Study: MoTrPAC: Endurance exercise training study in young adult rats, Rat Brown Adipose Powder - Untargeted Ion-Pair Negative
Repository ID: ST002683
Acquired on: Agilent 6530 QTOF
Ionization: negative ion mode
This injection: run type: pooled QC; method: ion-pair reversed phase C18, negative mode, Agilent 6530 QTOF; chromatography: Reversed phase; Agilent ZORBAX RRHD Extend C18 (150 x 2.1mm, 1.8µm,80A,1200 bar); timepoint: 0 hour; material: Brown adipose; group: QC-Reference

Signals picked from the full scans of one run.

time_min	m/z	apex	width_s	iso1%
8.56	529.002	2.4e3	7	-
8.56	964.018	2.4e3	7	34
8.56	453.015	2.2e3	9	-
8.56	300.107	2.1e3	6	-
8.56	587.149	2.1e3	5	-
8.56	1185.089	2.0e3	5	43
8.56	443.986	2.0e3	6	-
8.56	530.958	2.0e3	9	-
8.56	737.084	1.8e3	7	-
8.58	218.103	6.9e3	7	19
8.58	303.081	4.6e3	7	-
8.58	509.994	4.0e3	10	-
8.58	600.988	3.9e3	16	-
8.58	368.038	3.7e3	7	-
8.58	1163.104	3.7e3	7	35
8.58	815.026	3.2e3	6	-
8.58	970.035	2.8e3	8	30
8.58	526.027	2.7e3	9	-
8.58	325.108	2.0e3	4	-
8.58	1162.088	2.0e3	6	-
8.60	130.944	6.3e3	20	-
8.60	594.972	2.7e3	13	23
8.60	816.042	2.2e3	8	-
8.61	161.914	6.4e3	18	-
8.61	116.929	3.3e3	35	-
8.61	115.921	2.4e3	18	-
8.65	132.924	3.2e3	12	-
8.66	230.869	2.1e3	12	-
8.68	309.112	1.9e3	7	-
8.76	243.899	2.3e3	26	-
8.86	820.770	1.8e3	19	-
8.88	225.927	6.2e3	25	-
8.89	486.877	2.8e3	21	-
8.89	656.832	2.1e3	15	-
8.89	650.815	2.1e3	22	-
8.91	480.860	2.1e3	22	-
8.93	401.899	2.8e3	23	-
8.93	565.837	2.0e3	22	-
8.94	735.792	2.1e3	22	-
8.98	231.943	2.6e3	22	-
8.98	395.882	2.1e3	19	-
8.99	327.037	1.9e3	12	-
9.01	328.044	5.0e3	5	-
9.01	571.854	2.5e3	22	-
9.01	245.034	2.4e3	27	-
9.01	413.022	1.8e3	3	-
9.04	756.051	3.2e3	12	-
9.06	958.207	5.8e3	10	48
9.06	734.069	4.3e3	11	28
9.06	677.090	3.0e3	11	-
9.06	928.212	2.0e3	7	69
9.08	667.065	5.4e3	8	23
9.08	733.052	2.3e3	10	-
9.08	939.204	1.8e3	7	91
9.09	762.069	2.9e3	11	38
9.09	671.073	2.9e3	9	-
9.09	980.189	2.6e3	11	66
9.09	57.976	2.6e3	5	-
9.09	844.359	2.4e3	9	58
9.09	950.194	2.1e3	6	79
9.11	740.086	4.9e3	10	26
9.11	773.199	3.2e3	7	31
9.11	661.127	2.4e3	7	-
9.13	657.108	3.6e3	10	-
9.13	847.046	2.5e3	11	-
9.13	1166.274	1.9e3	5	-
9.13	1188.255	1.8e3	5	61
9.14	576.106	3.5e3	6	28
9.14	395.088	1.7e3	7	-
9.18	117.019	3.9e3	4	-
9.18	221.004	2.0e3	6	-
9.18	201.996	1.9e3	5	-
9.21	338.066	1.9e3	7	-
9.24	651.116	4.2e3	6	20
9.24	799.090	3.3e3	7	35
9.24	862.152	2.9e3	5	25
9.24	304.062	2.4e3	6	-
9.24	730.078	1.8e3	5	-
9.26	536.068	3.2e3	7	-
9.26	821.072	2.1e3	6	-
9.26	736.092	1.8e3	5	-
9.28	222.952	2.2e3	13	-
9.31	225.926	4.9e3	15	-
9.31	480.860	1.9e3	13	-
9.31	301.980	1.9e3	7	-
9.33	401.898	2.4e3	15	-
9.33	698.117	2.3e3	6	-
9.33	735.792	1.9e3	13	-
9.34	486.877	2.7e3	16	-
9.34	259.130	2.0e3	6	-
9.36	604.069	6.4e3	5	12
9.36	219.978	3.1e3	37	-
9.36	883.237	1.9e3	10	39
9.38	756.986	4.7e3	6	22
9.38	665.990	4.0e3	7	24
9.38	841.964	2.4e3	7	40
9.38	750.970	2.3e3	7	-
9.38	1197.047	2.1e3	5	31
9.38	669.032	2.1e3	6	-
9.39	650.029	5.4e3	7	43
9.39	1175.069	4.9e3	6	50
9.39	622.070	2.4e3	5	28
9.39	663.014	2.1e3	8	-
9.43	882.989	4.5e3	9	35
9.43	791.995	3.9e3	8	20
9.43	704.043	3.2e3	7	26
9.43	706.001	2.8e3	6	-
9.43	876.974	2.2e3	8	30
9.43	961.950	1.9e3	8	-
9.44	710.059	3.6e3	7	25
9.44	726.028	2.1e3	7	-
9.44	839.289	2.1e3	7	41
9.44	729.000	1.9e3	8	-
9.46	924.267	2.8e3	9	53
9.46	967.966	2.4e3	9	32
9.48	535.037	4.1e3	7	18
9.49	386.033	4.3e3	6	-
9.49	112.986	2.8e3	7	-
9.49	174.041	2.4e3	5	-
9.49	259.018	2.2e3	6	-
9.51	381.009	2.6e3	44	-
9.53	741.810	2.1e3	18	-
9.56	588.074	6.0e3	6	-
9.56	383.983	1.8e3	29	-
9.59	565.838	1.8e3	20	-
9.61	571.854	3.2e3	19	-
9.61	336.072	2.7e3	6	-
9.63	749.189	3.1e3	6	30
9.63	826.786	1.9e3	17	-
9.63	480.860	1.8e3	20	-
9.64	401.899	3.2e3	20	-
9.64	656.832	2.5e3	20	-
9.66	580.047	3.4e3	6	-
9.66	231.944	2.7e3	22	-
9.68	115.921	1.9e3	20	-
9.69	750.002	2.8e3	6	-
9.71	160.044	4.6e3	5	-
9.71	245.023	4.3e3	5	-
9.71	442.018	2.2e3	9	-
9.71	242.047	2.1e3	5	-
9.74	486.877	3.0e3	20	-
9.74	487.974	2.5e3	6	-
9.76	735.792	1.9e3	19	-
9.78	375.225	3.2e3	7	-
9.78	119.036	2.3e3	9	-
9.79	59.015	6.8e3	11	-
9.79	827.045	4.9e3	6	26
9.79	369.277	4.8e3	9	25
9.79	137.038	4.0e3	6	-
9.79	764.051	2.4e3	6	-
9.79	849.028	2.0e3	4	-
9.79	193.171	2.0e3	16	-
9.81	280.159	3.1e3	29	-
9.81	620.021	3.1e3	6	20
9.81	357.089	2.6e3	7	-
9.83	840.036	5.5e3	5	24
9.83	862.017	2.9e3	5	-
9.84	96.961	5.8e3	6	-
9.88	686.099	4.1e3	6	30
9.88	424.125	3.8e3	6	-
9.88	361.130	1.9e3	5	-
9.88	784.068	1.9e3	4	-
9.91	523.990	2.7e3	6	-
9.91	545.971	2.6e3	6	-
9.94	532.981	7.2e3	7	21
9.94	853.052	6.7e3	6	27
9.94	875.033	4.8e3	6	29
9.94	448.004	4.8e3	7	-
9.94	617.958	3.7e3	6	-
9.94	897.015	2.9e3	5	-
9.94	441.040	2.2e3	7	-
9.94	787.915	1.9e3	7	-
9.96	702.937	2.2e3	8	-
9.96	526.965	1.8e3	7	32
10.04	188.035	2.2e3	4	-
10.04	672.179	2.0e3	7	-
10.08	684.138	1.9e3	8	40
10.11	141.017	3.9e3	39	-
10.13	916.211	3.6e3	7	35
10.13	493.106	2.5e3	6	-
10.13	263.028	2.2e3	6	-
10.16	352.245	2.0e3	41	19
10.18	124.984	6.2e3	80	-
10.26	222.952	1.7e3	13	-
10.29	217.066	1.9e3	5	-
10.34	443.251	2.2e3	9	-
10.37	761.580	1.8e3	36	-
10.39	326.193	3.7e3	77	-
10.41	345.134	6.0e3	6	-
10.41	764.555	2.8e3	26	44
10.41	361.125	1.8e3	5	-
10.42	303.083	2.5e3	5	-
10.42	214.181	2.3e3	8	-
10.54	551.913	2.0e3	5	-
10.56	512.115	5.5e3	7	21
10.56	770.023	5.4e3	5	26
10.56	883.215	5.1e3	5	65
10.56	855.000	4.0e3	5	-
10.56	509.072	4.0e3	5	-
10.56	527.046	3.6e3	6	34
10.56	679.028	3.4e3	6	37
10.56	968.193	2.8e3	5	53
10.56	212.002	2.5e3	6	-
10.56	493.096	2.2e3	5	35
10.56	597.093	2.1e3	7	-
10.56	503.123	1.8e3	6	-
10.57	509.140	4.5e3	6	31
10.57	530.038	3.7e3	6	31
10.57	594.051	3.7e3	7	28
10.57	764.007	3.4e3	7	23
10.57	795.261	2.9e3	5	64
10.57	1081.383	2.9e3	4	-
10.57	443.066	2.8e3	5	-
10.57	877.196	2.6e3	5	-
10.57	1053.168	2.4e3	5	70
10.57	962.173	2.2e3	5	42
10.57	411.140	2.1e3	4	-
10.57	848.983	2.0e3	8	43
10.57	594.115	1.8e3	7	-
10.57	939.978	1.8e3	6	35
10.57	1166.361	1.8e3	5	-
10.59	650.815	3.8e3	21	-
10.62	347.149	6.1e3	6	30
10.62	735.792	3.7e3	16	-
10.62	411.148	2.7e3	4	-
10.64	395.882	4.6e3	16	-
10.64	565.836	4.3e3	16	-
10.64	310.904	2.2e3	13	-
10.66	601.008	5.7e3	5	-
10.66	905.748	3.4e3	9	-
10.66	707.968	3.3e3	5	-
10.66	792.946	2.8e3	5	-
10.66	877.921	2.5e3	6	31
10.66	953.041	2.4e3	16	28
10.66	962.900	2.0e3	7	-
10.66	1047.878	1.8e3	4	-
10.67	820.770	3.0e3	19	-
10.67	480.859	2.7e3	16	-
10.67	622.991	2.6e3	7	-
10.67	1075.703	1.8e3	15	-
10.69	990.725	1.9e3	18	-
10.74	806.130	3.8e3	7	43
10.74	991.209	2.6e3	7	44
10.74	976.087	2.3e3	6	-
10.74	869.125	2.3e3	7	-
10.76	891.110	3.7e3	6	42
10.81	612.947	2.4e3	8	-
10.84	505.988	6.5e3	11	15
10.84	527.970	2.8e3	12	-
10.86	417.119	4.7e3	7	25
10.86	480.114	3.6e3	5	23
10.86	162.983	1.7e3	4	-
11.06	358.198	1.8e3	9	-
11.07	352.247	1.7e3	10	-
11.19	187.007	6.8e3	4	-
11.19	130.992	5.2e3	8	-
11.19	161.913	4.9e3	37	-
11.19	133.923	2.9e3	5	-
11.21	131.945	5.3e3	20	-
11.21	116.928	4.5e3	28	-
11.21	459.194	4.4e3	7	23
11.21	178.977	2.2e3	6	-
11.21	379.297	1.9e3	6	-
11.21	396.151	1.8e3	18	32
11.21	990.724	1.8e3	18	-
11.22	126.988	3.7e3	10	-
11.22	128.949	2.6e3	12	-
11.22	99.926	2.6e3	13	-
11.22	112.986	2.3e3	9	-
11.24	63.993	5.9e3	10	-
11.24	241.010	4.1e3	7	-
11.24	125.983	1.9e3	10	-
11.26	1081.719	3.9e3	31	-
11.26	62.988	3.1e3	8	-
11.27	377.191	2.1e3	8	-
11.29	395.149	6.2e3	14	-
11.29	226.995	4.7e3	9	-
11.29	1124.086	2.4e3	7	-
11.29	329.202	1.8e3	10	-
11.31	1115.138	3.8e3	7	44
11.31	207.011	2.7e3	8	-
11.32	1093.159	5.7e3	6	35
11.34	1137.118	2.5e3	10	43
11.34	868.063	2.4e3	14	38
11.34	1159.103	1.8e3	7	38
11.36	310.904	2.4e3	9	-
11.37	395.882	2.4e3	16	-
11.37	873.067	2.3e3	5	43
11.37	1038.017	2.2e3	22	-
11.37	810.069	1.9e3	6	-
11.37	1122.996	1.9e3	35	-
11.39	788.090	6.0e3	6	39
11.39	895.048	3.4e3	5	-
11.39	395.879	2.5e3	12	-
11.41	399.322	7.3e3	7	29
11.41	339.301	3.5e3	7	23
11.42	402.297	4.6e3	9	-
11.46	415.212	2.8e3	6	23
11.47	143.107	1.9e3	6	-
11.51	808.118	3.7e3	7	31
11.54	882.079	4.0e3	7	30
11.54	1052.033	2.8e3	7	19
11.54	797.101	2.7e3	6	-
11.54	967.057	2.7e3	7	21
11.56	231.943	6.3e3	39	-
11.56	712.124	2.9e3	6	29
11.56	369.240	2.9e3	6	-
11.56	919.023	2.7e3	9	54
11.56	627.146	2.7e3	6	20
11.56	423.234	2.0e3	6	-
11.57	360.239	5.9e3	6	35
11.66	357.312	3.3e3	9	26
11.67	343.260	2.6e3	6	-
11.69	477.184	6.4e3	6	22
11.69	168.990	4.9e3	7	-
11.74	485.334	2.9e3	9	33
11.79	201.022	5.4e3	5	-
11.86	259.001	2.0e3	19	-
11.87	911.764	5.0e3	24	-
11.89	996.741	4.4e3	23	14
11.89	1081.719	3.8e3	22	11
11.89	1166.696	3.2e3	20	-
11.90	357.312	4.8e3	7	-
11.92	244.986	4.1e3	10	-
11.92	180.989	2.7e3	9	-
11.95	1160.679	2.3e3	5	-
11.95	276.991	1.9e3	9	-
11.97	143.991	3.4e3	12	-
11.97	1069.686	1.8e3	19	-
11.99	463.013	4.2e3	13	25
11.99	509.190	2.3e3	9	-
12.00	383.984	5.0e3	10	-
12.00	465.987	4.7e3	9	-
12.00	343.260	4.5e3	9	21
12.00	301.981	4.5e3	11	-
12.00	456.996	4.2e3	6	15
12.00	234.977	2.4e3	14	-
12.00	468.962	2.3e3	9	-
12.00	386.957	2.2e3	7	-
12.00	541.973	2.0e3	9	-
12.02	374.993	7.1e3	7	16
12.02	377.967	4.8e3	8	-
12.02	459.971	3.2e3	6	-
12.02	539.000	3.0e3	10	-
12.02	899.729	2.8e3	15	-
12.02	808.030	2.5e3	12	-
12.02	380.941	2.4e3	8	-
12.02	240.925	2.1e3	10	-
12.02	383.916	2.0e3	6	-
12.02	723.757	1.8e3	7	-
12.04	395.882	7.2e3	24	-
12.04	310.904	6.8e3	17	-
12.04	644.798	3.8e3	11	-
12.04	729.775	3.5e3	16	-
12.04	243.900	2.6e3	26	-
12.04	237.950	2.0e3	16	-
12.04	501.959	2.0e3	7	-
12.05	814.753	3.1e3	17	-
12.05	644.091	2.4e3	17	36
12.05	389.865	2.2e3	11	-
12.05	676.051	2.0e3	8	-
12.07	559.820	3.5e3	13	-
12.07	474.841	3.0e3	12	-
12.10	432.272	7.1e3	8	21
12.10	984.707	3.0e3	18	-
12.14	1154.660	2.0e3	11	-
12.15	650.815	4.6e3	45	-
12.15	820.770	4.5e3	26	-
12.17	836.148	3.3e3	7	31
12.17	990.725	3.2e3	57	-
12.19	565.838	5.8e3	34	-
12.20	735.792	5.0e3	32	-
12.22	480.860	4.3e3	31	-
12.24	905.747	3.4e3	49	-
12.25	389.241	5.0e3	9	22
12.25	381.016	2.0e3	12	-
12.25	424.050	1.9e3	14	-
12.27	119.036	2.2e3	11	-
12.29	430.329	4.1e3	8	40
12.30	386.230	2.5e3	7	-
12.30	427.354	2.1e3	8	-
12.34	62.987	1.9e3	5	-
12.35	276.992	2.4e3	12	-
12.35	343.259	2.0e3	9	-
12.37	210.150	5.3e3	6	-
12.37	408.056	4.5e3	6	-
12.37	226.145	1.9e3	8	-
12.39	1075.702	2.8e3	56	-
12.39	311.123	2.1e3	4	-
12.40	1160.679	2.2e3	21	-
12.45	513.021	2.3e3	8	-
12.45	833.131	2.1e3	6	-
12.45	555.020	1.8e3	9	-
12.47	924.126	3.7e3	7	27
12.47	1009.103	3.0e3	7	28
12.47	1094.082	2.7e3	7	33
12.47	839.147	2.4e3	6	-
12.47	754.172	2.3e3	5	-
12.47	1003.086	2.0e3	7	-
12.47	748.155	2.0e3	6	-
